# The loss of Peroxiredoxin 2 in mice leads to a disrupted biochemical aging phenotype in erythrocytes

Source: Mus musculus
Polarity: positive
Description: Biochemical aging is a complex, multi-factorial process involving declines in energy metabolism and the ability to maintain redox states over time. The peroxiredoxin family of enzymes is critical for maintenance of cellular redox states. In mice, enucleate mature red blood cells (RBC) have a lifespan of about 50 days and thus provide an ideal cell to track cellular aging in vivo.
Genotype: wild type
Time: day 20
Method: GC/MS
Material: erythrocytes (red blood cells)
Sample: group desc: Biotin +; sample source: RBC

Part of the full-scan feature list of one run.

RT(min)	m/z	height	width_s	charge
17.66	192.1	1.0e5	7	-
17.66	145.1	6.7e4	4	-
17.67	134.8	8.8e4	2	-
17.68	103.0	8.4e4	1	-
17.68	400.9	7.2e4	2	-
17.68	203.8	5.9e4	4	-
17.68	203.3	8.3e4	2	-
17.68	194.2	7.7e4	4	-
17.69	131.1	6.8e4	10	-
17.69	285.2	5.9e4	1	-
17.69	119.1	7.4e4	1	-
17.69	116.8	6.0e4	2	-
17.69	268.1	5.9e4	6	-
17.70	415.1	9.5e4	4	-
17.70	354.7	8.5e4	2	-
17.70	195.2	7.3e4	1	-
17.70	222.2	6.6e4	4	-
17.70	190.1	6.3e4	4	-
17.70	219.2	6.3e4	3	-
17.71	146.1	7.0e4	2	-
17.71	67.1	6.8e4	3	-
17.72	134.3	9.3e4	2	-
17.72	253.1	8.7e4	2	-
17.72	149.0	1.3e5	1	-
17.72	179.0	5.9e4	2	-
17.73	266.3	5.9e4	1	-
17.73	96.7	8.6e4	4	-
17.73	251.0	8.7e4	2	-
17.74	428.9	1.2e5	3	-
17.74	401.0	6.8e4	2	-
17.74	431.2	5.9e4	1	-
17.74	205.1	1.5e5	3	-
17.74	55.2	7.5e4	3	-
17.75	342.9	1.4e5	1	-
17.75	489.3	6.3e4	1	-
17.75	78.1	6.3e4	2	-
17.76	280.3	9.3e4	3	-
17.76	430.1	8.3e4	2	1
17.76	57.2	5.9e4	2	-
17.77	327.0	1.7e5	7	-
17.77	135.1	1.0e5	7	-
17.77	279.4	6.7e4	4	-
17.77	190.1	6.0e4	2	-
17.77	205.4	1.6e5	3	-
17.77	95.7	1.1e5	3	-
17.78	163.1	6.1e4	2	-
17.78	203.4	6.0e4	2	-
17.78	190.7	1.5e5	4	-
17.78	265.1	1.1e5	5	-
17.78	133.3	7.6e4	1	-
17.78	131.5	7.0e4	2	-
17.78	268.2	5.9e4	3	-
17.79	339.9	6.0e4	2	-
17.80	324.8	1.5e5	2	-
17.80	146.2	1.0e5	3	-
17.80	220.3	6.7e4	3	-
17.80	249.0	6.6e4	5	-
17.80	132.1	7.3e4	1	-
17.80	328.3	6.8e4	3	-
17.80	97.0	5.9e4	2	-
17.81	103.0	8.1e4	1	-
17.82	204.2	1.1e5	1	-
17.82	279.9	7.6e4	3	-
17.82	340.2	7.3e4	2	-
17.82	414.9	8.5e4	3	-
17.82	134.0	6.1e4	6	-
17.83	118.8	9.0e4	1	-
17.83	267.2	1.2e5	3	-
17.85	253.1	6.9e4	4	-
17.85	116.9	5.9e4	2	-
17.85	197.0	6.6e4	2	-
17.86	210.1	7.8e4	6	1
17.86	194.0	6.9e4	3	-
17.86	72.2	2.1e5	1	-
17.86	145.3	8.0e4	5	-
17.86	95.3	7.9e4	2	-
17.87	131.2	7.0e4	5	-
17.87	401.1	6.8e4	3	-
17.87	339.5	6.0e4	1	-
17.88	55.2	6.2e4	2	-
17.88	340.3	9.0e4	2	-
17.88	280.1	1.1e5	5	-
17.89	206.3	2.5e5	1	-
17.89	190.3	6.9e4	3	-
17.89	354.7	6.1e4	2	-
17.89	205.8	2.0e5	6	-
17.89	279.4	6.9e4	1	-
17.90	145.9	6.9e4	1	-
17.90	96.6	1.0e5	2	-
17.91	264.8	6.7e4	1	-
17.91	71.4	6.3e4	4	-
17.92	204.4	1.1e5	2	-
17.92	279.0	8.6e4	1	-
17.93	324.3	6.1e4	1	-
17.93	134.7	6.0e4	2	-
17.93	249.1	8.1e4	5	-
17.93	293.1	6.3e4	3	-
17.94	204.8	1.1e5	5	-
17.94	340.2	1.1e5	1	-
17.94	295.1	6.5e4	1	-
